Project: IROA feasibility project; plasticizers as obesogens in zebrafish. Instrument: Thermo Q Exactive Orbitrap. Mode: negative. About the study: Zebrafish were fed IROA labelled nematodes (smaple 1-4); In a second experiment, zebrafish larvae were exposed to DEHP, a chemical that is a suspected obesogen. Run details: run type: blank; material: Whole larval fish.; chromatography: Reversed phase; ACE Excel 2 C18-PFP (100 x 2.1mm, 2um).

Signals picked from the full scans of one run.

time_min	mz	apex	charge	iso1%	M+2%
9.45	379.196	1.7e4	-	-	-
9.47	169.087	2.7e4	-	-	-
9.48	239.092	2.7e4	-	-	-
9.48	282.132	1.9e4	-	-	-
9.48	214.144	1.8e5	1	12	-
9.48	92.025	4.5e4	-	-	-
9.49	343.213	7.8e4	1	18	-
9.49	273.134	2.4e4	-	-	-
9.50	197.963	3.1e4	-	-	-
9.50	211.098	1.9e4	-	-	-
9.51	227.093	1.5e5	1	13	-
9.51	257.102	5.4e4	1	17	-
9.52	257.139	2.0e4	-	-	-
9.52	300.901	1.8e4	-	-	-
9.54	221.082	3.8e4	1	17	-
9.55	88.988	1.9e5	1	1	-
9.56	189.017	1.8e4	-	-	-
9.56	201.114	5.7e4	1	9	-
9.56	514.895	1.9e4	-	-	-
9.57	245.139	1.7e4	-	-	-
9.57	92.025	4.6e4	-	-	-
9.57	170.944	3.1e4	-	-	-
9.58	226.966	1.8e4	-	-	-
9.58	113.016	1.7e4	-	-	-
9.60	243.124	6.3e4	1	13	-
9.61	85.004	1.3e5	-	-	-
9.61	92.025	4.7e4	-	-	-
9.61	335.135	2.2e4	-	-	-
9.62	375.166	2.1e4	-	-	-
9.63	471.148	3.2e4	1	25	-
9.65	180.973	1.9e5	-	-	-
9.65	213.113	2.5e4	1	11	-
9.65	273.134	5.4e4	1	15	-
9.66	92.025	5.2e4	-	-	-
9.66	343.213	3.1e4	1	23	-
9.67	452.921	2.0e4	-	-	-
9.68	85.004	1.3e5	-	-	-
9.68	112.989	6.3e4	-	-	-
9.68	83.036	1.8e4	-	-	-
9.68	112.955	1.7e4	-	-	-
9.69	129.976	7.0e4	-	-	-
9.70	171.103	7.1e4	-	-	-
9.70	245.103	2.6e4	-	-	-
9.70	167.129	1.6e5	-	-	-
9.70	189.113	4.1e4	-	-	-
9.70	199.097	2.6e4	-	-	-
9.70	235.117	2.0e4	-	-	-
9.71	159.103	1.1e5	1	10	-
9.71	237.113	8.6e4	1	14	-
9.71	227.090	1.7e4	-	-	-
9.72	229.144	2.2e4	1	10	-
9.72	92.025	5.1e4	-	-	-
9.72	145.052	4.7e4	-	-	-
9.72	379.196	1.7e4	-	-	-
9.73	93.007	3.4e4	-	-	-
9.74	225.114	1.7e4	-	-	-
9.74	257.139	9.3e4	1	15	-
9.74	140.986	6.8e4	-	-	-
9.74	92.025	4.9e4	-	-	-
9.74	113.017	1.7e4	-	-	-
9.75	153.075	8.4e4	-	-	-
9.75	193.090	3.3e4	1	7	-
9.75	144.045	2.4e4	-	-	-
9.75	112.979	1.9e4	-	-	-
9.75	378.919	4.7e4	-	-	-
9.75	289.130	3.1e4	1	16	-
9.76	185.082	2.3e4	-	-	-
9.78	92.025	4.9e4	-	-	-
9.78	309.100	3.0e4	-	-	-
9.80	273.134	6.8e4	1	15	-
9.82	238.931	3.4e4	-	-	-
9.82	245.139	6.3e4	1	14	-
9.82	379.196	1.8e4	-	-	-
9.83	248.960	1.2e5	-	-	-
9.83	94.980	1.8e4	-	-	-
9.83	127.077	1.9e4	-	-	-
9.84	213.114	2.9e4	1	18	-
9.84	85.004	1.2e5	-	-	-
9.84	92.928	1.9e4	-	-	-
9.85	78.958	1.8e4	-	-	-
9.86	114.990	3.8e4	-	-	-
9.86	316.947	5.5e4	-	-	-
9.86	113.019	1.6e4	-	-	-
9.86	227.129	2.1e4	-	-	-
9.87	223.095	9.5e4	1	12	-
9.87	83.036	1.8e4	-	-	-
9.87	283.119	1.6e4	-	-	-
9.88	113.989	8.6e4	-	-	-
9.88	257.139	6.1e4	1	13	-
9.89	446.906	2.7e4	-	-	-
9.90	112.989	6.0e4	-	-	-
9.90	187.134	3.8e4	1	7	-
9.90	182.989	1.5e5	-	-	-
9.90	146.966	2.6e4	-	-	-
9.90	245.140	2.2e4	1	18	-
9.91	92.928	2.0e4	-	-	-
9.91	112.998	7.6e4	-	-	-
9.92	306.919	2.6e4	-	-	-
9.92	403.197	1.9e4	-	-	-
9.92	228.994	3.6e4	-	-	-
9.92	151.040	3.5e4	-	-	-
9.93	384.936	2.5e4	-	-	-
9.95	199.008	7.2e4	-	-	-
9.95	97.059	3.7e4	-	-	-
9.96	305.088	1.9e5	1	14	-
9.96	226.027	1.4e5	1	12	-
9.96	343.213	4.2e4	1	21	-
9.96	253.108	2.5e4	-	-	-
9.96	277.024	5.7e4	1	11	-
9.96	201.005	2.7e4	-	-	-
9.96	271.008	2.1e4	-	-	-
9.96	304.082	3.0e4	-	-	-
9.96	208.031	2.2e4	-	-	-
9.97	213.056	2.0e4	-	-	-
9.98	241.107	5.5e4	1	16	-
9.98	415.112	3.6e4	1	27	-
9.98	273.134	2.6e4	-	-	-
9.99	137.024	1.5e5	1	7	-
9.99	150.002	2.7e4	-	-	-
9.99	155.071	2.8e4	-	-	-
10.00	444.159	5.1e4	-	-	-
10.00	484.082	3.8e4	-	-	-
10.00	406.066	2.9e4	-	-	-
10.00	90.981	1.6e4	-	-	-
10.00	98.995	3.3e4	-	-	-
10.00	162.839	5.7e4	-	-	-
10.00	376.105	4.6e4	-	-	-
10.00	100.004	3.6e4	-	-	-
10.00	652.218	2.9e4	-	-	-
10.00	400.049	2.6e4	-	-	-
10.01	350.112	8.3e4	-	-	-
10.01	379.098	5.4e4	-	-	-
10.01	144.992	3.3e4	-	-	-
10.01	88.988	1.3e5	-	-	-
10.01	364.163	5.3e4	-	-	-
10.01	245.056	4.7e4	-	-	-
10.01	880.320	1.6e5	1	40	-
10.01	92.007	1.2e5	-	-	-
10.01	326.125	8.8e4	-	-	-
10.01	100.961	1.7e4	-	-	-
10.02	318.092	1.9e5	-	-	-
10.02	599.201	6.5e4	-	-	-
10.02	98.995	5.4e4	-	-	-
10.02	365.097	1.5e5	-	-	-
10.02	317.100	8.0e4	-	-	-
10.02	134.061	5.5e4	-	-	-
10.03	205.733	1.6e5	-	-	-
10.03	645.199	1.4e5	1	39	-
10.03	400.078	6.1e4	-	-	-
10.03	339.080	4.6e4	-	-	-
10.03	651.218	7.3e4	1	43	-
10.03	405.991	4.3e4	-	-	-
10.03	713.188	2.9e4	-	-	-
10.03	364.080	2.8e4	-	-	-
10.03	91.094	1.6e4	-	-	-
10.03	366.098	3.2e4	-	-	-
10.03	426.048	3.1e4	-	-	-
10.03	605.207	2.8e4	-	-	-
10.03	144.992	2.7e4	-	-	-
10.04	340.074	9.2e4	-	-	-
10.04	478.063	7.1e4	-	-	-
10.04	406.065	3.4e4	-	-	-
10.04	400.049	2.4e4	-	-	-
10.04	173.118	6.3e4	-	-	-
10.04	484.081	3.9e4	-	-	-
10.04	444.158	2.0e4	-	-	-
10.04	113.035	1.9e4	-	-	-
10.04	82.971	1.8e4	-	-	-
10.04	546.051	1.8e4	-	-	-
10.04	219.893	1.8e4	-	-	-
10.05	112.999	7.5e4	-	-	-
10.05	228.994	2.4e4	-	-	-
10.05	387.116	1.9e4	-	-	-
10.05	85.004	1.5e5	-	-	-
10.05	171.103	8.1e4	-	-	-
10.05	209.036	3.8e4	-	-	-
10.05	226.027	1.9e4	-	-	-
10.05	121.944	1.7e4	-	-	-
10.05	145.051	1.7e4	-	-	-
10.06	112.989	5.9e4	-	-	-
10.06	92.025	6.3e4	-	-	-
10.06	186.041	5.4e4	1	13	-
10.06	243.160	3.4e4	1	18	-
10.06	197.963	3.2e4	-	-	-
10.06	211.097	2.7e4	-	-	-
10.06	116.035	1.7e4	-	-	-
10.07	260.113	6.0e4	1	9	-
10.07	215.128	2.3e4	-	-	-
10.07	136.051	1.9e4	-	-	-
10.08	347.244	8.7e4	1	16	-
10.08	304.914	4.5e4	-	-	-
10.08	232.914	3.1e4	-	-	-
10.09	92.928	2.1e4	-	-	-
10.10	361.140	1.5e5	1	19	2
10.10	249.022	2.2e4	-	-	-
10.10	259.155	2.0e4	-	-	-
10.10	84.990	1.9e4	-	-	-
10.11	198.936	2.3e4	-	-	-
10.11	310.930	7.3e4	-	-	-
10.13	164.927	1.6e5	-	-	-
